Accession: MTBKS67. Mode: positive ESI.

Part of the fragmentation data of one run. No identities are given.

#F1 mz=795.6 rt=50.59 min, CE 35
616.5 100, 519.3 26, 615.7 24, 598.5 21, 517.4 18, 597.5 12, 580.0 11, 681.5 11, 524.5 10, 760.1 10, 664.3 10, 777.4 7, 497.3 6, 767.3 6

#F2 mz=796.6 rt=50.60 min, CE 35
617.4 100, 553.1 53, 499.4 52, 555.3 37, 497.3 31, 337.4 29, 599.5 21, 319.3 19, 408.1 18, 317.2 17, 760.7 17, 554.2 16, 497.9 14, 616.5 14

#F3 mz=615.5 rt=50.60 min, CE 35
597.4 100, 523.4 26, 541.4 19, 505.4 13, 559.4 9, 503.3 8, 337.3 8, 429.4 7, 335.3 7, 491.3 6, 557.4 6, 545.4 6, 339.4 6, 261.3 6

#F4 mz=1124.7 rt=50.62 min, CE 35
1066.6 100, 1106.5 29, 1065.8 19, 995.7 7, 1096.7 5, 1038.5 4, 864.5 3, 994.9 2

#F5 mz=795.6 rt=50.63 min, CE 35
616.5 100, 615.4 25, 598.3 18, 517.3 13, 659.8 7, 587.4 7, 778.2 7, 759.8 7, 551.6 6, 465.5 6, 588.5 6, 775.6 6, 259.4 5, 519.6 5

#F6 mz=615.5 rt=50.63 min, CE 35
597.4 100, 523.5 25, 541.5 14, 531.5 12, 335.2 9, 337.4 9, 491.5 7, 505.2 7, 261.3 7, 545.4 6, 503.2 6, 329.4 6, 559.5 6, 339.4 5

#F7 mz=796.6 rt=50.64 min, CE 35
617.7 100, 553.3 99, 617.1 98, 497.3 77, 555.4 76, 499.3 69, 337.3 57, 335.3 47, 599.4 47, 615.7 40, 519.7 30, 339.3 29, 319.3 28, 359.2 26

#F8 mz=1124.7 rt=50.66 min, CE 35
1066.6 100, 1106.5 29, 1065.7 20, 995.6 8, 1096.5 5, 1038.6 4, 1062.7 2, 864.6 2

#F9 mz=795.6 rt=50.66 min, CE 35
616.4 100, 598.5 24, 615.4 20, 335.4 20, 517.1 16, 554.0 11, 760.5 10, 777.0 8, 339.5 7, 404.3 7, 336.4 7, 518.1 7, 293.0 6, 749.8 6

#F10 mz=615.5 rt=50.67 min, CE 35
597.4 100, 523.4 29, 541.3 13, 505.3 11, 517.4 9, 429.3 8, 337.2 8, 261.3 8, 559.5 7, 317.3 7, 545.3 7, 557.4 6, 335.3 6, 489.3 6

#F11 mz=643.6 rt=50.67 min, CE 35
625.3 100, 431.2 23, 478.1 12, 432.3 10, 430.3 7, 626.3 6, 514.2 6, 479.2 5, 414.4 5, 449.4 5, 592.0 5, 416.3 4, 597.5 4, 413.4 4

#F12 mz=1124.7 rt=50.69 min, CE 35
1066.5 100, 1106.6 25, 995.6 6, 1038.7 4, 1096.6 4

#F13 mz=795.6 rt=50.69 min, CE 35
616.6 100, 615.9 52, 598.5 22, 554.7 17, 517.4 17, 519.3 13, 760.1 10, 777.5 9, 317.3 7, 701.4 6, 553.7 6, 542.9 5, 497.3 5, 337.3 5

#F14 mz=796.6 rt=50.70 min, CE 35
617.4 100, 497.1 50, 553.2 45, 555.2 41, 499.1 29, 337.4 19, 697.1 18, 599.6 16, 335.4 16, 317.2 15, 319.2 13, 519.4 13, 500.1 13, 361.1 12

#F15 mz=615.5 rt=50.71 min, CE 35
597.4 100, 523.5 20, 541.4 16, 505.5 10, 557.4 8, 545.4 8, 517.5 8, 429.3 8, 335.3 7, 503.5 7, 559.4 7, 531.5 6, 337.4 6, 491.3 6

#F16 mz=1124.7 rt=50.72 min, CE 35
1066.6 100, 1065.8 30, 1106.6 28, 995.6 9, 1038.5 4, 1105.6 4, 1096.7 4, 864.6 3, 994.6 2

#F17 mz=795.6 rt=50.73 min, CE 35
616.4 100, 615.6 48, 517.3 38, 598.5 31, 349.8 18, 777.3 17, 553.3 15, 519.4 15, 335.4 11, 760.3 11, 458.2 7, 664.3 7, 669.3 7, 506.2 6

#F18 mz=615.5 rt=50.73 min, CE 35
597.4 100, 523.4 30, 541.4 15, 505.3 13, 337.3 9, 503.4 8, 517.4 7, 545.4 7, 559.4 6, 531.5 6, 335.3 5, 489.4 5, 317.2 5, 449.4 5

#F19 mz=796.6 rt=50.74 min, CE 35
617.2 100, 553.3 73, 337.3 54, 497.2 31, 499.2 31, 317.2 29, 554.5 26, 555.5 24, 583.3 24, 519.3 23, 335.3 23, 599.4 23, 517.3 20, 471.8 19

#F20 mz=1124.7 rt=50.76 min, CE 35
1066.6 100, 1065.8 32, 1106.7 25, 1106.0 7, 995.6 7, 1038.6 5, 1096.7 4, 994.7 3, 864.5 2

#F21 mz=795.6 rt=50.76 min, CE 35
616.5 100, 517.2 40, 598.5 25, 615.3 24, 519.2 19, 759.7 12, 336.9 11, 606.1 10, 573.4 9, 664.5 9, 405.1 8, 337.5 8, 777.3 8, 554.3 7

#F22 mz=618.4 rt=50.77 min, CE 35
601.3 100, 600.4 66, 527.4 44, 539.2 38, 583.3 30, 526.3 26, 407.2 23, 353.3 21, 352.2 18, 391.4 16, 221.2 14, 379.4 13, 538.4 12, 473.3 12

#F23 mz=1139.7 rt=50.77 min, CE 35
1081.6 100, 1121.6 38, 1010.6 4, 1053.6 3, 1111.5 3

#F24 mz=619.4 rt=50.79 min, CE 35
601.4 100, 600.4 67, 526.4 50, 539.5 41, 527.4 40, 352.1 34, 353.2 31, 221.2 28, 583.5 27, 393.5 16, 587.2 13, 286.9 12, 233.1 12, 538.4 10

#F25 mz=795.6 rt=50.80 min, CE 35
616.4 100, 519.2 27, 517.2 22, 615.7 14, 335.4 13, 542.6 12, 489.2 12, 504.3 10, 638.3 10, 777.0 9, 553.3 9, 548.4 7, 295.6 7, 275.2 7

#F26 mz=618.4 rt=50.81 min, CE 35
526.5 100, 600.4 99, 599.3 79, 525.4 77, 538.4 76, 352.2 50, 221.2 27, 582.4 22, 472.1 17, 365.0 12, 391.2 11, 603.2 9, 543.4 9, 233.3 8

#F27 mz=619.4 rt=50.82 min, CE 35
601.4 100, 527.4 43, 526.3 39, 600.4 30, 539.4 29, 352.2 24, 583.3 24, 221.2 19, 353.2 17, 538.4 16, 525.5 12, 393.3 10, 473.3 8, 299.1 8

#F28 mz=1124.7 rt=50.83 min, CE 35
1066.6 100, 1106.6 24, 995.7 6, 1096.7 4, 1038.6 3, 949.5 2

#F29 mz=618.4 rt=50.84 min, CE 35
526.3 100, 600.5 69, 525.3 49, 538.3 48, 352.4 46, 599.5 37, 221.2 16, 247.1 12, 472.2 11, 365.3 9, 225.3 8, 391.2 8, 603.3 8, 222.2 7

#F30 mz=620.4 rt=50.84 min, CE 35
602.3 100, 561.2 53, 528.4 35, 584.4 29, 221.2 24, 409.3 19, 601.5 18, 561.9 15, 540.4 13, 408.4 11, 394.5 10, 301.2 9, 368.1 9, 593.4 9

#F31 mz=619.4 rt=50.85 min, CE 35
601.3 100, 600.4 58, 526.3 52, 527.4 37, 539.4 28, 352.2 27, 583.4 26, 221.3 20, 538.3 14, 353.2 12, 393.4 11, 287.2 10, 301.1 10, 525.2 9

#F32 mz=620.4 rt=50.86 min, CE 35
602.3 100, 561.2 33, 353.5 19, 584.4 17, 528.4 14, 589.3 10, 409.3 9, 583.7 8, 225.1 8, 330.3 7, 540.3 7, 391.3 6, 408.2 6, 357.7 6

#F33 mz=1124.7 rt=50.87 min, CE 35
1066.5 100, 1106.6 25, 995.7 7, 1038.6 4, 1096.6 3

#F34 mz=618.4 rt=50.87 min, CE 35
526.4 100, 525.3 94, 599.4 83, 538.3 69, 600.4 64, 352.3 62, 221.2 20, 472.3 18, 581.4 13, 391.3 13, 365.3 12, 582.4 11, 299.3 10, 377.3 9

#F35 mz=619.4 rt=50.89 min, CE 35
601.4 100, 600.4 60, 526.3 41, 539.3 40, 527.3 38, 352.3 26, 583.3 25, 538.3 24, 353.4 23, 221.2 19, 525.6 13, 225.2 13, 301.3 13, 287.3 11

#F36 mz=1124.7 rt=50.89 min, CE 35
1066.6 100, 1106.6 29, 1065.8 11, 995.6 7, 1096.6 5, 1038.6 4, 864.5 2

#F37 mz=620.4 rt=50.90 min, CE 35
602.4 100, 584.5 31, 561.2 30, 528.5 19, 593.3 17, 540.2 15, 409.2 11, 221.2 10, 589.2 10, 354.3 10, 353.4 8, 566.6 8, 313.3 7, 434.4 7

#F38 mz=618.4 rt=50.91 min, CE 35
526.4 100, 525.4 87, 538.3 63, 352.3 60, 599.4 57, 600.3 54, 221.3 25, 472.2 14, 391.2 12, 581.4 10, 389.1 8, 432.0 7, 582.3 7, 365.4 7

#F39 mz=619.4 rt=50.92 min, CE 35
601.4 100, 526.4 37, 539.3 35, 527.4 33, 600.5 32, 583.3 28, 352.3 26, 353.3 23, 221.3 15, 538.3 14, 525.4 14, 301.4 10, 582.3 10, 365.2 9

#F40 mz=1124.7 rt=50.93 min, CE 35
1066.5 100, 1106.6 22, 995.7 5, 1038.6 4, 1096.6 3, 995.0 2, 1067.7 2

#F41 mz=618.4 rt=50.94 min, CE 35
538.4 100, 600.4 95, 526.4 81, 352.3 81, 525.6 77, 599.4 45, 472.2 20, 221.2 19, 311.1 14, 222.3 13, 325.1 12, 582.4 12, 337.2 11, 209.3 11

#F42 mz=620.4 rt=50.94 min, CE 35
602.3 100, 561.3 66, 593.4 16, 589.1 14, 584.5 14, 409.3 13, 353.4 13, 540.3 12, 588.3 12, 611.7 11, 562.2 11, 527.4 9, 539.6 9, 431.2 8

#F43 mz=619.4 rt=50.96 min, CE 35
601.4 100, 600.5 46, 539.4 30, 527.4 26, 583.3 25, 352.3 21, 526.6 21, 353.2 20, 525.7 19, 221.3 16, 538.4 14, 473.4 10, 393.3 10, 377.9 7

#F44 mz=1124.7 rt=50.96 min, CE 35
1066.6 100, 1106.6 26, 1065.9 11, 995.5 8, 1096.7 4, 1038.7 4, 864.5 2

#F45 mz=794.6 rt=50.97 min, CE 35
615.4 100, 597.4 17, 776.0 16, 421.2 9, 759.4 8, 756.6 7, 592.5 6, 561.4 6, 517.3 6, 554.3 6, 728.2 6, 777.4 5, 472.7 5, 337.4 5

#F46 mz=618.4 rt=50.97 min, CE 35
538.3 100, 600.4 80, 526.3 68, 352.3 57, 525.4 43, 599.4 33, 472.4 23, 221.2 15, 299.3 11, 389.3 10, 582.4 10, 407.2 9, 543.4 8, 365.2 8

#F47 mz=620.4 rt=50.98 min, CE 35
561.2 100, 602.4 45, 409.0 37, 540.4 36, 528.4 18, 527.3 16, 593.2 16, 603.2 16, 589.1 16, 584.4 14, 562.2 12, 601.6 11, 588.1 10, 474.3 9

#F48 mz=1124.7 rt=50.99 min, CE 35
1066.6 100, 1065.7 49, 1106.6 29, 1105.6 7, 995.7 7, 1096.6 5, 994.7 4, 1038.6 4, 864.4 3

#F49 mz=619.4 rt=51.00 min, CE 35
601.3 100, 539.4 82, 600.6 52, 527.5 26, 583.3 24, 407.4 23, 473.2 22, 538.5 18, 561.3 18, 353.2 17, 352.3 16, 375.3 14, 393.3 13, 526.5 13

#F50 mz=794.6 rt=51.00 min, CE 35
615.4 100, 597.5 31, 722.4 15, 735.4 12, 467.3 9, 409.9 8, 496.5 8, 553.3 6, 760.4 6, 452.1 6, 631.6 6, 435.3 5, 737.3 5, 653.6 5

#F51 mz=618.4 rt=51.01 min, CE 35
538.3 100, 526.4 62, 599.9 56, 352.3 53, 600.5 30, 525.3 23, 582.1 15, 472.5 13, 221.2 12, 587.0 12, 365.2 11, 325.5 11, 247.3 7, 406.7 7

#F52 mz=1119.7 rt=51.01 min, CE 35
1008.6 100, 894.9 53, 1091.5 47, 1009.7 43, 962.3 37, 988.8 36, 519.4 36, 878.1 32, 1074.0 32, 1090.4 30, 781.5 26, 833.7 25, 904.5 23, 624.3 23

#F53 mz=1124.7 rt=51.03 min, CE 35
1066.5 100, 1106.7 25, 995.7 6, 1038.6 4, 1096.6 4

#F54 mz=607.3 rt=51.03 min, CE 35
547.2 100, 395.2 17, 548.3 14, 575.2 5, 579.3 3, 473.3 2

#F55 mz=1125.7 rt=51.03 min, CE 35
1067.7 100, 1107.6 32, 1066.8 23, 996.6 7, 1097.6 5, 1039.6 5, 995.7 2

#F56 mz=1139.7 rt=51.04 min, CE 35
1081.5 100, 1121.5 37, 1010.5 5, 1053.6 3, 1111.5 3, 1082.5 2

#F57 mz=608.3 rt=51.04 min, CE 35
547.3 100, 548.3 87, 395.3 10, 396.2 8, 549.3 7, 575.2 5, 448.2 5, 576.2 5, 579.3 3, 580.3 3, 397.2 2

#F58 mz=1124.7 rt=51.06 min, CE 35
1066.6 100, 1065.6 31, 1106.6 25, 1105.7 7, 995.6 6, 1038.7 4, 1096.6 4, 994.7 4

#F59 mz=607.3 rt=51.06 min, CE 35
547.3 100, 548.4 15, 395.2 14, 575.2 7, 579.4 3

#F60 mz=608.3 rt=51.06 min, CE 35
547.3 100, 548.3 48, 395.2 8, 575.2 5, 396.3 3, 576.2 3, 549.3 2, 579.3 2

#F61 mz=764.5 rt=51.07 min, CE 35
585.5 100, 595.3 53, 682.8 43, 567.2 41, 736.0 30, 721.6 29, 746.1 27, 521.9 25, 335.4 25, 442.8 22, 447.5 21, 729.1 20, 746.8 20, 553.5 19

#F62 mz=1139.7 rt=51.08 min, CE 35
1081.6 100, 1121.6 40, 1010.5 4, 1053.6 3, 1111.7 3, 1082.4 2

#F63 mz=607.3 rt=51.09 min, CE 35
547.3 100, 548.3 14, 395.2 8, 575.3 5, 579.4 2

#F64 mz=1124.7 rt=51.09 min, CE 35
1066.5 100, 1106.6 23, 995.6 6, 1038.7 4, 1096.6 3

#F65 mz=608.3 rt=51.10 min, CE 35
548.3 100, 547.3 70, 549.3 8, 575.2 6, 576.2 5, 396.2 5, 395.2 4, 580.3 3, 448.2 3, 474.2 2

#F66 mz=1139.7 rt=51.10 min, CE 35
1081.5 100, 1121.6 38, 1010.5 4, 1111.5 3, 1053.5 3

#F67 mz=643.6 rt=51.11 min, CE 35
625.2 100, 431.3 26, 478.2 15, 615.3 11, 432.3 9, 620.7 7, 608.0 7, 195.1 7, 520.4 6, 430.2 6, 626.2 6, 583.3 5, 191.5 4, 554.7 4

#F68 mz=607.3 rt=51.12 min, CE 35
547.3 100, 548.2 15, 575.3 6, 395.2 5, 579.3 2

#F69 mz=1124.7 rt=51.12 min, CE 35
1066.6 100, 1106.6 27, 1065.6 13, 995.5 7, 1096.5 5, 1038.6 3, 864.5 2

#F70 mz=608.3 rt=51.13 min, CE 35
548.3 100, 547.3 46, 549.3 9, 576.3 6, 580.3 3, 396.2 3, 575.3 2, 448.3 2

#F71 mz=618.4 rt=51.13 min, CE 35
601.3 100, 539.3 87, 526.3 52, 527.3 50, 600.6 43, 352.2 42, 587.4 33, 407.2 33, 353.2 31, 221.2 28, 538.6 27, 583.5 24, 473.4 23, 347.3 23

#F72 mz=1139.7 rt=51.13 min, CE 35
1081.6 100, 1121.6 36, 1053.6 5, 1010.6 4, 1111.7 3

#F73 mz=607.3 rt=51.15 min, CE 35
547.3 100, 548.3 17, 575.3 6, 395.2 3, 473.3 2, 579.3 2

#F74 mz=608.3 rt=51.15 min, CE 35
548.2 100, 547.2 32, 549.2 10, 576.3 6, 575.5 3, 396.2 2

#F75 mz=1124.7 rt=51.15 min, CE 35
1066.6 100, 1065.7 30, 1106.6 27, 995.7 7, 1105.6 5, 1038.6 4, 1096.6 4, 994.5 3, 864.6 2

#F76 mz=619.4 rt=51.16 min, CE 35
601.4 100, 539.3 93, 527.3 57, 353.3 40, 538.5 38, 352.3 38, 600.8 34, 583.5 29, 526.4 28, 473.1 26, 561.4 23, 407.1 18, 587.1 18, 221.1 15

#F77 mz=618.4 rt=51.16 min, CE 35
526.4 100, 538.3 86, 600.3 71, 352.2 54, 525.3 32, 599.3 23, 221.1 19, 582.4 16, 391.3 10, 225.2 10, 472.4 7, 325.2 7, 587.2 6, 226.2 6

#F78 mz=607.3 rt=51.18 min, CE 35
547.3 100, 548.3 15, 575.2 6, 395.2 3, 579.3 3, 473.2 2

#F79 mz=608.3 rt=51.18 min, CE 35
548.3 100, 547.3 27, 549.3 9, 576.3 6, 580.3 2

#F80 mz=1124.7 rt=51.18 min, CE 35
1066.6 100, 1106.6 29, 1066.0 17, 995.6 7, 1096.5 5, 1038.6 4, 864.5 2, 949.6 2

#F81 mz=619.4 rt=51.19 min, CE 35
601.5 100, 527.2 81, 539.4 67, 352.3 41, 353.2 41, 526.1 31, 600.4 24, 407.1 22, 587.1 16, 583.4 16, 222.3 16, 538.3 14, 225.3 14, 221.2 13

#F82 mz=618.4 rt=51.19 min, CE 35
526.4 100, 538.4 77, 600.3 72, 352.2 60, 525.5 41, 599.3 15, 582.4 14, 472.3 11, 377.5 10, 391.4 9, 221.3 9, 287.3 9, 564.3 7, 209.3 7

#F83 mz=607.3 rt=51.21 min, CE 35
547.3 100, 548.3 15, 575.3 6, 579.2 3, 395.2 2

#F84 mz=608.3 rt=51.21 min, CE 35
548.2 100, 547.3 31, 549.3 7, 576.3 6, 580.3 3

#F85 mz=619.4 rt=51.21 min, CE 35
601.3 100, 539.4 79, 353.3 48, 526.5 43, 527.3 38, 600.5 23, 583.5 23, 407.3 20, 352.5 19, 392.6 19, 587.2 15, 473.4 12, 300.3 12, 561.3 11

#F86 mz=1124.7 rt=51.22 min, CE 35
1066.5 100, 1106.6 26, 995.6 6, 1096.6 5, 1038.6 4

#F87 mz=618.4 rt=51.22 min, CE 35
526.4 100, 600.5 63, 538.2 59, 352.2 47, 525.4 35, 599.6 22, 582.4 14, 221.2 13, 472.2 13, 222.2 8, 391.3 8, 325.2 8, 389.5 7, 311.4 7

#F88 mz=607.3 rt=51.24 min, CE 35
547.3 100, 548.3 15, 575.2 6, 579.3 2

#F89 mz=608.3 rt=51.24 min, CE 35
548.3 100, 547.4 23, 549.3 8, 576.2 6, 580.4 3, 474.3 2

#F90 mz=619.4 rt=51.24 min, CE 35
601.4 100, 539.4 84, 527.3 65, 353.3 39, 583.3 35, 473.3 32, 526.3 31, 352.2 21, 407.0 19, 538.1 19, 561.5 18, 221.3 17, 209.2 14, 211.2 13

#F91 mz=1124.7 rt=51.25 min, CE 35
1066.5 100, 1106.6 24, 995.6 6, 1096.5 4, 1038.7 4, 1067.7 2
